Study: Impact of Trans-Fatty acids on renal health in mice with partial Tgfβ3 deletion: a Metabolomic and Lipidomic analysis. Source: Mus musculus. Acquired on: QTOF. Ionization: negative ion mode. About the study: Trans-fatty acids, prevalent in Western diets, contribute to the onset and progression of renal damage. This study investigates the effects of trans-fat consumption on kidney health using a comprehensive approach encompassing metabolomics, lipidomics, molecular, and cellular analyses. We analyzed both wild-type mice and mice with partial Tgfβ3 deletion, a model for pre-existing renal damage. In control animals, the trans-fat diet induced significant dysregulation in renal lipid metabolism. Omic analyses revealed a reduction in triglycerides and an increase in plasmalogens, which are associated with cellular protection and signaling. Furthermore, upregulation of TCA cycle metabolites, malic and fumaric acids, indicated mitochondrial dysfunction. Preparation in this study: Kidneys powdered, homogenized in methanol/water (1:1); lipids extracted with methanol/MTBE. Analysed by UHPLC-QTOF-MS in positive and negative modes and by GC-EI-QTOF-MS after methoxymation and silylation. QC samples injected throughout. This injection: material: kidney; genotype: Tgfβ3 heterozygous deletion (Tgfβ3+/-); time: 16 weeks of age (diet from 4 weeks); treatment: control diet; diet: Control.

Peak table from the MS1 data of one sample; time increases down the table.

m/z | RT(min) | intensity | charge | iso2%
255.945 | 37.10 | 9.8e2 | - | -
253.921 | 37.11 | 2.1e3 | - | -
152.994 | 37.11 | 1.4e3 | - | -
336.861 | 37.13 | 1.5e3 | - | -
256.933 | 37.13 | 1.2e3 | - | -
166.959 | 37.13 | 9.8e2 | - | -
221.970 | 37.20 | 1.0e3 | - | -
209.005 | 37.21 | 1.2e3 | - | -
150.964 | 37.21 | 1.0e3 | - | -
102.934 | 37.23 | 9.7e2 | - | -
152.960 | 37.31 | 1.3e3 | - | -
330.978 | 37.40 | 1.0e3 | - | -
207.991 | 37.48 | 9.9e2 | - | -
235.926 | 37.50 | 2.1e3 | - | -
164.929 | 37.50 | 1.4e3 | - | -
221.971 | 37.51 | 1.0e3 | - | -
207.976 | 37.63 | 9.7e2 | - | -
285.928 | 37.73 | 1.1e3 | - | -
238.981 | 37.73 | 1.0e3 | - | -
152.898 | 37.81 | 1.1e3 | - | -
152.995 | 37.88 | 1.2e3 | - | -
207.975 | 38.00 | 1.0e3 | - | -
288.936 | 38.01 | 1.1e3 | - | -
230.987 | 38.01 | 1.0e3 | - | -
221.974 | 38.26 | 1.2e3 | - | -
136.949 | 38.33 | 9.6e2 | - | -
235.926 | 38.40 | 2.0e3 | - | -
258.988 | 38.43 | 1.1e3 | - | -
151.890 | 38.58 | 1.0e3 | - | -
209.006 | 38.61 | 1.0e3 | - | -
230.986 | 38.68 | 1.0e3 | - | -
102.934 | 38.71 | 1.4e3 | - | -
235.926 | 38.73 | 2.2e3 | - | -
236.951 | 38.75 | 1.4e3 | - | -
207.921 | 38.75 | 1.0e3 | - | -
297.903 | 38.83 | 1.1e3 | - | -
242.976 | 38.90 | 1.0e3 | - | -
297.904 | 38.95 | 1.1e3 | - | -
221.969 | 38.96 | 9.8e2 | - | -
221.975 | 39.00 | 1.1e3 | - | -
310.986 | 39.00 | 1.0e3 | - | -
102.934 | 39.05 | 1.0e3 | - | -
248.081 | 39.10 | 1.2e3 | - | -
151.889 | 39.15 | 1.0e3 | - | -
330.977 | 39.26 | 1.0e3 | - | -
235.926 | 39.31 | 2.0e3 | - | -
236.950 | 39.36 | 1.1e3 | - | -
255.943 | 39.38 | 1.0e3 | - | -
182.915 | 39.46 | 9.9e2 | - | -
207.991 | 39.60 | 1.1e3 | - | -
235.926 | 39.78 | 1.9e3 | - | -
209.007 | 39.81 | 1.2e3 | - | -
93.035 | 39.88 | 2.7e3 | - | -
121.030 | 39.90 | 4.1e3 | - | -
